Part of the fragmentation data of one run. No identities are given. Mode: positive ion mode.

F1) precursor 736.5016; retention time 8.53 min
m_z: [87.0459,89.0546,89.0616,90.0650,101.0618,129.0939,133.0764,133.0889,134.0925,177.1163]
relInt: [34,16,100,7,10,8,7,57,7,14]

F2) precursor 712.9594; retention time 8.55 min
m_z: [87.0453,89.0610,101.0612,102.0691,117.0928,124.0826,129.0930,131.0725,133.0881,177.1153]
relInt: [36,100,10,12,5,7,7,4,54,15]

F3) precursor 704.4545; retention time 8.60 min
m_z: [85.0661,87.0454,87.0635,89.0610,101.0612,102.0691,117.0929,129.0932,133.0881,177.1154]
relInt: [5,38,5,100,11,8,5,5,52,10]

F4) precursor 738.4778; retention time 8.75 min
m_z: [85.0660,87.0453,89.0609,101.0612,102.0690,117.0928,129.0930,133.0880,147.1038,177.1152]
relInt: [4,39,100,12,7,5,6,55,5,10]

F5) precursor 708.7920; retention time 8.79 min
m_z: [85.0660,87.0453,89.0610,101.0612,102.0691,103.0769,117.0928,129.0930,133.0880,177.1153]
relInt: [5,35,100,12,10,5,5,6,51,12]

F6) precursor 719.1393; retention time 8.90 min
m_z: [87.0453,89.0610,101.0613,102.0691,103.0770,117.0929,129.0931,133.0881,147.1040,177.1153]
relInt: [39,100,17,7,6,5,8,56,7,16]

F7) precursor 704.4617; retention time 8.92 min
m_z: [85.0661,87.0453,87.0635,89.0610,101.0612,102.0691,129.0930,133.0881,147.1039,177.1153]
relInt: [5,38,6,100,16,8,7,55,7,13]

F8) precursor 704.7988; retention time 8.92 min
m_z: [85.0661,87.0454,89.0611,90.0645,101.0613,102.0692,129.0932,133.0882,147.1041,177.1155]
relInt: [6,37,100,6,16,9,8,55,7,14]

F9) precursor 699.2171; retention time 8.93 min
m_z: [85.0661,87.0454,87.0635,89.0610,101.0613,102.0691,129.0930,133.0881,147.1040,177.1154]
relInt: [5,36,5,100,14,9,7,53,6,15]

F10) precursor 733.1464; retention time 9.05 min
m_z: [85.0660,87.0453,87.0635,89.0610,101.0612,103.0769,129.0930,133.0881,147.1039,177.1153]
relInt: [5,35,6,100,16,5,6,50,6,9]

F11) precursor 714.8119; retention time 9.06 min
m_z: [85.0661,87.0454,89.0611,101.0613,103.0770,129.0932,133.0882,147.1041,177.1155,191.1313]
relInt: [7,36,100,19,7,10,56,9,17,7]

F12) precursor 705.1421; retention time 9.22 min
m_z: [85.0661,87.0454,89.0611,101.0613,103.0770,129.0931,133.0882,147.1041,177.1154,191.1312]
relInt: [6,33,100,18,7,10,52,10,14,7]

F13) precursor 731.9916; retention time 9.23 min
m_z: [87.0459,89.0546,89.0616,101.0618,102.0697,129.0939,133.0762,133.0889,147.1050,177.1164]
relInt: [35,17,100,16,7,9,8,60,9,18]

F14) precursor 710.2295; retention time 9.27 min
m_z: [87.0453,89.0610,101.0612,102.0690,103.0769,129.0930,133.0881,147.1040,177.1153,191.1312]
relInt: [38,100,19,7,7,10,58,10,17,7]

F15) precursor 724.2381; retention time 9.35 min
m_z: [85.0660,87.0453,89.0610,101.0612,103.0769,129.0930,133.0881,147.1040,177.1153,191.1313]
relInt: [7,37,100,19,8,9,56,10,16,7]

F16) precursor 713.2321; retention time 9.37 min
m_z: [85.0660,87.0453,89.0610,101.0612,102.0691,103.0769,129.0930,133.0881,147.1039,177.1153]
relInt: [7,36,100,19,7,8,9,57,10,15]

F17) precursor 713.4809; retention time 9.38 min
m_z: [87.0453,87.0635,89.0610,101.0612,102.0690,103.0769,129.0930,133.0881,147.1039,177.1153]
relInt: [35,7,100,18,5,8,8,53,8,16]

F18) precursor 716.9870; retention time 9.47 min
m_z: [85.0660,87.0453,89.0610,101.0612,103.0769,129.0931,133.0881,147.1040,177.1153,191.1313]
relInt: [7,38,100,19,9,10,54,10,16,7]

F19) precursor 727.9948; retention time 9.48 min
m_z: [87.0454,89.0611,101.0613,102.0692,103.0770,129.0932,133.0882,147.1041,177.1155,191.1314]
relInt: [34,100,15,8,7,8,62,8,20,7]

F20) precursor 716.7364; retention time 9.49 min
m_z: [85.0661,87.0454,89.0611,101.0613,103.0770,129.0931,133.0882,147.1040,177.1154,191.1313]
relInt: [7,36,100,20,8,9,55,11,16,8]

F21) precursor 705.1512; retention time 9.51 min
m_z: [85.0660,87.0453,89.0609,101.0612,103.0769,129.0930,133.0880,147.1039,177.1152,191.1311]
relInt: [8,35,100,22,11,11,56,15,16,9]

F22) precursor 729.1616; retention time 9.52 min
m_z: [85.0660,87.0453,89.0609,101.0612,103.0768,129.0930,131.0723,133.0880,147.1039,177.1152]
relInt: [8,34,100,22,13,9,13,53,11,15]

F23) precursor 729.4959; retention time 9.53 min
m_z: [87.0459,89.0546,89.0616,101.0618,103.0776,129.0940,131.0732,133.0889,147.1050,177.1165]
relInt: [37,16,100,23,16,9,23,55,12,14]

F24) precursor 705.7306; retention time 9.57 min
m_z: [85.0661,87.0454,89.0611,101.0613,103.0770,129.0931,133.0882,147.1041,177.1155,191.1314]
relInt: [9,36,100,24,12,11,54,16,14,10]

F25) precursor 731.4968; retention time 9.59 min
m_z: [87.0454,89.0610,101.0613,103.0769,117.0929,129.0930,133.0881,147.1040,177.1154,191.1312]
relInt: [34,100,17,8,7,9,54,9,16,7]

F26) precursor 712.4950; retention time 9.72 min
m_z: [87.0453,89.0610,101.0613,102.0691,124.0826,133.0881,155.1016,177.1153,199.1289,221.1425]
relInt: [30,100,6,15,9,71,12,37,10,15]

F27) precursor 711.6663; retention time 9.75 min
m_z: [87.0453,89.0610,101.0612,103.0769,133.0881,147.1039,177.1153,332.3373,333.3411,334.3444]
relInt: [47,100,20,11,52,11,18,16,28,13]

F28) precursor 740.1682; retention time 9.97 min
m_z: [87.0453,89.0610,102.0691,117.0928,124.0825,133.0881,155.1017,177.1153,199.1289,221.1424]
relInt: [38,100,19,12,9,76,14,45,17,24]

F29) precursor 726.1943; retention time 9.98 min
m_z: [87.0453,89.0610,103.0405,117.0929,132.1041,133.0881,176.1314,177.1153,220.1588,264.1857]
relInt: [43,100,18,16,21,66,33,38,24,20]

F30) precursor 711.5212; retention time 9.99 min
m_z: [87.0453,89.0610,102.0691,117.0928,132.1041,133.0880,176.1311,177.1153,220.1583,264.1855]
relInt: [37,100,18,16,17,65,27,41,22,16]

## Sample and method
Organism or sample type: Escherichia coli
MS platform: Orbitrap ID-X
Medium: M20
Extract: XAD resin
Method: Orbitrap ID-X LC-MS/MS
Dataset: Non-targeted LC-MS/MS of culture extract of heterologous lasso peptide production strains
